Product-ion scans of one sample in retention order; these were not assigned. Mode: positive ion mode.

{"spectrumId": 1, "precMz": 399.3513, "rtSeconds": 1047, "mz": [147.022, 157.056, 168.942, 198.947, 211.164, 217.053, 227.084, 243.053, 256.272, 283.319, 284.336, 299.115, 300.067, 311.355, 327.197, 338.191, 339.260, 341.394, 353.202, 354.228, 357.195, 366.209, 372.147, 379.334, 380.248, 381.178, 386.084, 397.337], "intensity": [108, 133, 114, 282, 159, 362, 134, 163, 143, 167, 113, 1000, 103, 682, 202, 164, 161, 389, 105, 111, 196, 218, 205, 143, 405, 218, 104, 192]}

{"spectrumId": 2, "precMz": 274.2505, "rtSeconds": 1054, "mz": [102.101, 106.098, 137.991, 144.067, 154.866, 200.178, 228.266, 250.932, 254.282, 255.162, 256.231, 256.916, 259.991], "intensity": [191, 105, 34, 146, 56, 52, 55, 28, 446, 82, 1000, 29, 22]}

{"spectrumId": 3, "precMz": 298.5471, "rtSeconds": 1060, "mz": [105.022, 136.053, 179.937, 180.086, 184.178, 198.803, 213.086, 214.241, 235.051, 243.959, 250.855, 251.101, 251.801, 252.159, 252.850, 253.130, 254.728, 255.897, 263.241, 267.861, 268.303, 279.946, 280.262, 280.989], "intensity": [175, 120, 327, 254, 285, 320, 599, 825, 92, 283, 278, 87, 86, 67, 257, 429, 203, 113, 223, 40, 212, 1000, 77, 843]}

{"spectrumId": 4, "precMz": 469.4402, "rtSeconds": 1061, "mz": [185.047, 299.232, 300.264, 317.230, 327.168, 328.215, 329.214, 335.113, 337.167, 338.172, 339.208, 384.252, 385.699, 386.253, 391.260, 392.261, 399.245, 405.288, 413.286, 414.240, 419.281, 420.757, 433.228, 433.769, 435.338, 448.320, 451.281, 467.211], "intensity": [227, 384, 341, 253, 343, 326, 500, 440, 665, 216, 1000, 278, 282, 205, 207, 351, 449, 317, 348, 293, 338, 208, 249, 363, 413, 298, 257, 249]}

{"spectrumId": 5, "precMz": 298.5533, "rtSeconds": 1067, "mz": [134.138, 183.084, 185.959, 199.897, 242.054, 251.148, 253.022, 274.709, 278.866, 279.284, 280.089, 281.242, 284.782, 287.272, 294.007, 294.689], "intensity": [475, 261, 330, 247, 686, 292, 244, 479, 748, 373, 1000, 372, 274, 296, 740, 297]}

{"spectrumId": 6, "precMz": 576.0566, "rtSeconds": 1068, "mz": [211.078, 239.142, 263.192, 313.316, 319.231, 326.161, 447.264, 455.425, 479.411, 494.261, 495.115, 499.033, 500.456, 508.164, 513.425, 517.180, 528.633, 529.697, 531.203, 541.647, 551.302, 553.858, 554.219, 556.276, 559.359, 559.648, 568.759, 573.539], "intensity": [463, 492, 773, 391, 379, 493, 386, 1000, 478, 507, 486, 502, 377, 417, 674, 488, 383, 478, 627, 477, 434, 572, 889, 544, 529, 537, 497, 558]}

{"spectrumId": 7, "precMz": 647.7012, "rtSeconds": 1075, "mz": [235.018, 273.083, 291.128, 329.149, 330.137, 347.170, 367.100, 385.195, 386.183, 403.168, 423.188, 441.286, 442.313, 479.282, 481.252, 535.170, 536.289, 591.338, 592.373, 593.315, 614.338, 615.431, 618.287, 621.516, 624.159, 625.043, 627.634, 636.585], "intensity": [69, 46, 90, 128, 66, 131, 55, 368, 61, 42, 24, 1000, 187, 36, 32, 48, 41, 414, 137, 56, 31, 42, 39, 37, 28, 26, 29, 53]}

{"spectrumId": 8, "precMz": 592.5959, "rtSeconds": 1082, "mz": [175.225, 197.996, 233.227, 324.178, 325.205, 342.202, 344.174, 354.297, 355.298, 360.198, 370.245, 388.266, 407.319, 418.281, 522.400, 545.298, 564.419, 569.756, 574.370, 575.378, 576.428], "intensity": [78, 34, 45, 42, 29, 148, 26, 21, 22, 51, 27, 52, 27, 34, 21, 33, 80, 22, 1000, 457, 64]}

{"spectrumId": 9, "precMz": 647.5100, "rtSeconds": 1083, "mz": [235.070, 236.012, 273.055, 291.033, 329.183, 347.143, 348.088, 385.229, 386.239, 423.236, 441.264, 442.293, 481.246, 535.289, 536.299, 591.371, 592.387, 593.456, 614.268, 615.383, 616.229, 624.002, 626.204, 628.011, 629.314, 630.259, 630.942, 645.391], "intensity": [59, 69, 72, 142, 220, 169, 34, 347, 107, 56, 1000, 223, 41, 91, 45, 569, 200, 50, 73, 81, 45, 49, 55, 68, 63, 45, 42, 78]}

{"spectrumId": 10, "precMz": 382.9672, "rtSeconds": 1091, "mz": [201.241, 282.026, 283.107, 283.951, 284.158, 299.969, 301.860, 302.205, 302.758, 303.110, 303.371, 303.709, 303.921, 304.288, 304.812, 306.177, 307.044, 321.341, 322.051, 325.202, 327.003, 327.960, 335.072, 336.147, 341.260, 359.679, 362.830, 365.218], "intensity": [77, 99, 522, 1000, 116, 152, 438, 131, 434, 155, 182, 167, 151, 125, 140, 122, 96, 100, 115, 113, 118, 123, 94, 138, 87, 88, 112, 153]}

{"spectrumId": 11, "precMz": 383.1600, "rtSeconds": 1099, "mz": [275.148, 283.070, 283.940, 295.989, 299.977, 301.932, 303.076, 303.890, 304.120, 308.986, 309.674, 326.173, 326.915, 335.097, 336.081, 364.731, 365.042, 366.941, 369.023, 380.103], "intensity": [257, 1000, 782, 629, 394, 356, 407, 395, 229, 356, 226, 267, 231, 563, 715, 253, 477, 261, 424, 266]}

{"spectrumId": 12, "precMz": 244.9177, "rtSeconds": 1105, "mz": [116.092, 120.109, 171.002, 172.992, 184.031, 184.964, 187.025, 195.913, 198.986, 201.957, 202.894, 215.049, 217.098, 220.159, 220.941, 221.903, 225.051, 226.255, 227.086, 228.048, 229.032], "intensity": [40, 40, 95, 1000, 163, 24, 24, 30, 25, 182, 109, 24, 23, 22, 61, 78, 42, 53, 41, 26, 22]}

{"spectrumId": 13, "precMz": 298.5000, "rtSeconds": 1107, "mz": [180.054, 185.981, 197.975, 199.971, 209.085, 217.978, 252.019, 273.794, 274.189, 274.803, 275.754, 279.021, 279.190, 280.070, 281.028, 293.867, 296.867], "intensity": [365, 1000, 293, 93, 83, 93, 117, 544, 77, 198, 377, 152, 74, 363, 220, 112, 347]}

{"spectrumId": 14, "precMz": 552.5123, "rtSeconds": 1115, "mz": [326.228, 359.795, 361.883, 362.952, 462.788, 471.677, 473.350, 474.371, 488.870, 490.376, 490.580, 491.039, 492.032, 492.365, 492.993, 493.295, 493.897, 494.562, 497.777, 509.233, 510.863, 522.719, 523.414, 524.354, 525.120, 533.200, 534.268, 550.610], "intensity": [204, 176, 1000, 97, 87, 92, 306, 154, 113, 152, 116, 175, 187, 177, 134, 136, 234, 124, 102, 99, 98, 138, 102, 144, 85, 201, 107, 93]}

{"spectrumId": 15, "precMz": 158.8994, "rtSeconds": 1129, "mz": [113.005, 115.020, 116.007, 139.943, 141.915, 148.067, 149.955], "intensity": [144, 137, 120, 103, 535, 113, 1000]}

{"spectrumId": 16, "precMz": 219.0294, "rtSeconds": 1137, "mz": [125.126, 141.001, 170.966, 173.032, 173.985, 176.983, 191.034, 191.899, 193.940, 194.887, 199.946, 200.985, 202.023], "intensity": [81, 239, 131, 1000, 121, 305, 149, 89, 82, 146, 210, 136, 72]}

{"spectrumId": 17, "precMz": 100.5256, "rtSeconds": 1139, "mz": [100.570], "intensity": [1000]}

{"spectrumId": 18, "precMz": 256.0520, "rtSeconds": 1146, "mz": [108.987, 115.147, 124.022, 134.999, 145.022, 151.053, 171.208, 178.053, 191.052, 195.072, 199.116, 212.241, 213.078, 213.860, 219.205, 229.117, 231.789, 235.853, 236.045, 237.019, 237.814, 238.055, 239.144, 240.019, 253.842], "intensity": [218, 94, 132, 179, 173, 229, 244, 147, 106, 349, 135, 90, 561, 207, 748, 95, 187, 412, 562, 935, 264, 184, 1000, 354, 176]}

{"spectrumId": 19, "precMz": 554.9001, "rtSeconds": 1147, "mz": [270.897, 291.772, 300.990, 326.203, 412.679, 468.055, 469.169, 478.179, 495.459, 497.928, 506.150, 509.241, 510.702, 511.334, 515.994, 517.303, 527.055, 531.689, 532.506, 533.268, 533.710, 534.462, 536.876, 539.240, 539.939, 544.671, 547.280, 552.731], "intensity": [460, 256, 245, 294, 222, 367, 296, 291, 205, 237, 291, 265, 336, 370, 560, 270, 512, 210, 349, 399, 243, 384, 209, 294, 421, 1000, 223, 265]}

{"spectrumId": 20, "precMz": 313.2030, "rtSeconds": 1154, "mz": [103.075, 107.003, 117.010, 123.148, 125.065, 135.147, 137.143, 139.171, 151.117, 163.166, 170.991, 237.996, 239.202, 251.147, 251.828, 256.930, 257.207, 258.116, 269.054, 269.803, 275.269, 279.303, 289.737, 291.953, 292.772, 294.031, 304.124, 307.837], "intensity": [381, 253, 333, 202, 202, 258, 230, 391, 257, 202, 232, 574, 786, 297, 194, 244, 1000, 215, 257, 201, 197, 402, 346, 209, 192, 203, 189, 192]}

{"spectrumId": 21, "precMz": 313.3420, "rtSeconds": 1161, "mz": [103.053, 109.059, 111.140, 123.017, 125.074, 137.092, 166.146, 220.979, 224.897, 238.840, 239.127, 250.960, 253.959, 257.218, 268.301, 268.857, 281.991, 285.042, 285.929, 289.855, 291.056, 293.865, 295.115, 295.866, 296.062, 297.776, 303.002, 311.063], "intensity": [126, 521, 164, 261, 193, 645, 153, 159, 220, 110, 244, 134, 156, 1000, 112, 159, 164, 143, 152, 318, 163, 215, 147, 145, 199, 153, 110, 232]}

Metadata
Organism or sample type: Fungi
MS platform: amaZon X
Preparation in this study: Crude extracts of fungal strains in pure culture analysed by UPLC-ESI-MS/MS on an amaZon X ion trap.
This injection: material: crude extract of pure fungal culture; method: UPLC-ESI-MS/MS, amaZon X; setting: root endosphere isolate
Title: Metabolomics-based chemotaxonomy of root endophytic fungi - UPLC-ESI-MS/MS dataset
